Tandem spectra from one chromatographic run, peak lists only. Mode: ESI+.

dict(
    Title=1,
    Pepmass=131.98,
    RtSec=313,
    masses=[86.10, 90.90, 90.95, 108.51, 108.91, 118.98, 121.97, 131.93, 131.96, 132.00],
    heights=[11, 35, 12, 11, 10, 8, 56, 100, 21, 16]
)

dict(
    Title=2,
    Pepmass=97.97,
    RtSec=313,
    masses=[77.00, 78.00, 78.50, 82.99, 87.00, 87.78, 89.51, 90.54, 96.01, 97.97],
    heights=[16, 24, 8, 12, 100, 4, 8, 7, 41, 9]
)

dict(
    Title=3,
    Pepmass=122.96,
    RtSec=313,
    masses=[89.94, 90.95, 99.95, 100.95, 108.96, 109.95, 113.96, 115.94, 117.96, 122.96],
    heights=[5, 29, 60, 9, 7, 12, 100, 20, 8, 29]
)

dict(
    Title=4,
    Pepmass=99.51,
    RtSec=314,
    masses=[78.00, 82.47, 83.00, 83.21, 86.00, 87.00, 96.01, 96.51, 98.01, 99.39],
    heights=[20, 8, 23, 9, 10, 100, 29, 10, 15, 9]
)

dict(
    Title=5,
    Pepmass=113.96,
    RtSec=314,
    masses=[90.00, 90.95, 91.95, 99.50, 100.94, 102.01, 103.51, 108.96, 110.02, 113.96],
    heights=[1, 59, 2, 2, 43, 2, 1, 5, 2, 100]
)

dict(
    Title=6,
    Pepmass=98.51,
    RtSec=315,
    masses=[77.00, 78.00, 83.51, 87.00, 88.01, 89.51, 90.95, 96.01, 96.51, 98.51],
    heights=[4, 26, 3, 100, 6, 9, 7, 20, 7, 61]
)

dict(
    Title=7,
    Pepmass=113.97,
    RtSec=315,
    masses=[83.01, 86.95, 89.96, 90.95, 91.00, 100.94, 102.51, 108.96, 111.93, 113.96],
    heights=[1, 1, 1, 66, 3, 33, 1, 7, 1, 100]
)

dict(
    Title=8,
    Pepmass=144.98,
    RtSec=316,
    masses=[107.05, 115.96, 117.95, 117.99, 121.97, 131.96, 132.96, 133.96, 138.95, 144.98],
    heights=[2, 2, 1, 2, 100, 52, 2, 5, 2, 48]
)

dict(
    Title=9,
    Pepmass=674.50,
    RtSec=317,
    masses=[117.09, 156.99, 182.03, 327.80, 332.45, 567.56, 576.70, 598.82, 623.73, 674.50],
    heights=[55, 45, 38, 38, 40, 37, 37, 40, 39, 100]
)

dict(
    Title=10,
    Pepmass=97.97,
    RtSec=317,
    masses=[78.00, 84.50, 84.95, 87.00, 87.51, 90.00, 93.51, 95.01, 96.01, 97.99],
    heights=[13, 10, 9, 100, 25, 10, 9, 12, 46, 8]
)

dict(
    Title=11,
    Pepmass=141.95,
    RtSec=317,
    masses=[90.95, 97.97, 98.97, 113.96, 114.97, 115.97, 118.94, 126.97, 131.97, 141.95],
    heights=[6, 100, 10, 63, 7, 6, 8, 12, 14, 12]
)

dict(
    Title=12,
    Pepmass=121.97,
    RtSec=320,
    masses=[89.94, 90.95, 97.95, 99.95, 100.94, 109.94, 111.97, 113.96, 115.95, 121.97],
    heights=[4, 46, 5, 58, 6, 10, 9, 100, 6, 34]
)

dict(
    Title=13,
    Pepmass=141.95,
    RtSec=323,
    masses=[90.95, 97.97, 98.97, 113.96, 115.98, 118.94, 121.96, 128.94, 131.97, 141.96],
    heights=[17, 100, 6, 67, 8, 4, 5, 4, 15, 25]
)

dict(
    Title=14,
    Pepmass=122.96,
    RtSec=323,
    masses=[81.94, 90.95, 99.95, 100.95, 109.94, 113.96, 114.96, 115.95, 117.96, 122.97],
    heights=[3, 11, 40, 4, 6, 100, 7, 9, 3, 39]
)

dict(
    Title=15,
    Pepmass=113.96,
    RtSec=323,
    masses=[83.06, 90.95, 91.95, 100.94, 101.93, 108.96, 110.51, 113.92, 113.96, 114.09],
    heights=[1, 53, 2, 23, 1, 6, 1, 1, 100, 1]
)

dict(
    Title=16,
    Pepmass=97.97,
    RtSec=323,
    masses=[75.50, 78.00, 81.36, 86.01, 87.00, 87.07, 87.50, 95.51, 96.01, 97.97],
    heights=[7, 20, 7, 6, 100, 7, 11, 12, 13, 11]
)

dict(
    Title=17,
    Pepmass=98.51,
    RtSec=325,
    masses=[78.00, 78.50, 79.00, 83.00, 87.00, 87.50, 88.00, 89.51, 96.01, 98.51],
    heights=[14, 9, 9, 6, 100, 15, 7, 9, 35, 49]
)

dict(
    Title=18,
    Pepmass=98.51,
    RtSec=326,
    masses=[78.00, 78.50, 81.75, 83.00, 84.10, 86.01, 87.00, 96.01, 97.00, 98.51],
    heights=[11, 4, 4, 6, 3, 6, 100, 26, 5, 61]
)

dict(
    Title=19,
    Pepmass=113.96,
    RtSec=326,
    masses=[90.95, 91.00, 91.95, 93.00, 97.97, 100.94, 101.94, 108.96, 113.92, 113.96],
    heights=[51, 1, 1, 1, 1, 24, 1, 5, 1, 100]
)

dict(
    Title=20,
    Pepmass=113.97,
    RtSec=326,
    masses=[74.93, 83.06, 88.95, 90.95, 91.95, 100.94, 101.95, 102.02, 108.96, 113.96],
    heights=[1, 1, 1, 50, 3, 20, 1, 1, 6, 100]
)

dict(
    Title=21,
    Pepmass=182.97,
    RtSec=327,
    masses=[97.97, 101.95, 113.96, 115.98, 131.97, 141.96, 159.97, 160.97, 164.14, 179.01],
    heights=[66, 3, 29, 4, 7, 100, 63, 4, 3, 3]
)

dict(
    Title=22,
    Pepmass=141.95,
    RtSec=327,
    masses=[74.95, 97.97, 107.95, 113.96, 115.98, 118.94, 128.94, 131.97, 136.95, 141.96],
    heights=[7, 100, 6, 51, 13, 16, 6, 22, 9, 34]
)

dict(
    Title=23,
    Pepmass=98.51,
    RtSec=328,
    masses=[78.00, 79.00, 87.00, 87.50, 90.51, 90.95, 95.01, 96.01, 97.00, 98.51],
    heights=[21, 10, 100, 10, 9, 23, 9, 58, 13, 60]
)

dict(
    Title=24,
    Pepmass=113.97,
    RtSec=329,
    masses=[90.95, 94.01, 96.52, 99.94, 100.94, 101.83, 108.96, 113.96, 114.05, 114.11],
    heights=[45, 1, 1, 1, 24, 1, 10, 100, 1, 1]
)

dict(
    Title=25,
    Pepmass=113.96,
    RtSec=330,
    masses=[81.00, 90.95, 91.00, 91.95, 100.94, 102.01, 103.01, 108.96, 110.52, 113.96],
    heights=[1, 46, 1, 2, 23, 1, 1, 5, 1, 100]
)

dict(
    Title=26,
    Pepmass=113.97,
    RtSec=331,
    masses=[74.94, 90.95, 91.95, 97.37, 100.92, 100.94, 101.94, 108.96, 110.51, 113.96],
    heights=[1, 57, 1, 2, 1, 21, 2, 5, 1, 100]
)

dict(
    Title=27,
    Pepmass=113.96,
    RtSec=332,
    masses=[74.94, 89.96, 90.95, 91.94, 92.95, 100.94, 101.51, 102.51, 108.96, 113.96],
    heights=[2, 1, 55, 1, 1, 25, 1, 1, 9, 100]
)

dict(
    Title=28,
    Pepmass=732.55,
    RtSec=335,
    masses=[117.09, 299.19, 361.70, 407.31, 426.32, 454.08, 626.66, 634.92, 646.21, 732.55],
    heights=[59, 38, 47, 50, 38, 40, 41, 36, 43, 100]
)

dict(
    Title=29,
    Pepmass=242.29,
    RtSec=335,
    masses=[77.01, 133.97, 158.95, 176.96, 177.98, 200.04, 209.95, 218.12, 229.62, 242.29],
    heights=[8, 7, 8, 9, 15, 8, 8, 8, 7, 100]
)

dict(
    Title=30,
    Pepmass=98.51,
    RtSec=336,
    masses=[78.00, 78.50, 80.38, 83.00, 87.00, 88.01, 89.51, 90.95, 96.01, 98.51],
    heights=[24, 8, 4, 10, 100, 6, 10, 4, 34, 62]
)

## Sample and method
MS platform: maXis
Study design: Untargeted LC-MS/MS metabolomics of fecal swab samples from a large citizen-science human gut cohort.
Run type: blank
Dataset: AmericanGut3K dataset
Tags: Fecal
